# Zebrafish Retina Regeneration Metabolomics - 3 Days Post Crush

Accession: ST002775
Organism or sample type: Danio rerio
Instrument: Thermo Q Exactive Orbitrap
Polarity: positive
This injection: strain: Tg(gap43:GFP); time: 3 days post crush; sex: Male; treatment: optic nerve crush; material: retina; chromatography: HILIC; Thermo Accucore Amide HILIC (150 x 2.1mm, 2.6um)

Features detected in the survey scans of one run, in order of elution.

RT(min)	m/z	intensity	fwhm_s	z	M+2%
5.79	211.012	2.9e5	7	-	-
5.79	713.884	2.8e5	8	-	-
5.79	809.426	2.8e5	10	-	-
5.79	939.889	2.8e5	7	-	-
5.79	961.933	2.4e5	13	-	-
5.79	367.016	2.4e5	7	-	-
5.79	281.999	2.4e5	8	-	-
5.79	375.944	2.4e5	7	-	-
5.79	769.921	2.3e5	8	-	-
5.79	277.089	2.1e5	5	-	-
5.79	297.240	1.7e5	8	-	-
5.79	928.868	1.7e5	6	-	-
5.80	220.019	1.3e6	9	-	-
5.80	231.055	1.0e6	9	-	-
5.80	465.975	7.3e5	9	-	-
5.80	242.001	7.1e5	7	-	-
5.80	169.982	5.7e5	7	-	-
5.80	129.052	5.7e5	27	-	-
5.80	174.014	5.3e5	4	-	-
5.80	309.988	4.8e5	5	-	-
5.80	633.947	4.7e5	5	-	-
5.80	560.449	4.6e5	7	-	-
5.80	388.997	4.4e5	7	-	-
5.80	775.432	3.2e5	12	-	-
5.80	950.911	2.7e5	10	-	-
5.80	171.099	2.6e5	13	-	-
5.80	571.471	2.3e5	8	-	-
5.80	170.079	2.2e5	13	-	-
5.80	117.102	1.9e5	9	-	-
5.80	456.985	1.8e5	5	-	-
5.82	216.022	1.6e6	9	-	-
5.82	160.129	1.1e6	5	-	-
5.82	126.024	8.4e5	6	-	-
5.82	160.137	8.0e5	7	-	-
5.82	204.142	7.7e5	5	-	-
5.82	102.092	5.4e5	5	-	-
5.82	498.993	5.2e5	8	-	-
5.82	205.068	4.6e5	10	-	-
5.82	321.202	4.1e5	7	-	-
5.82	792.985	3.4e5	5	-	-
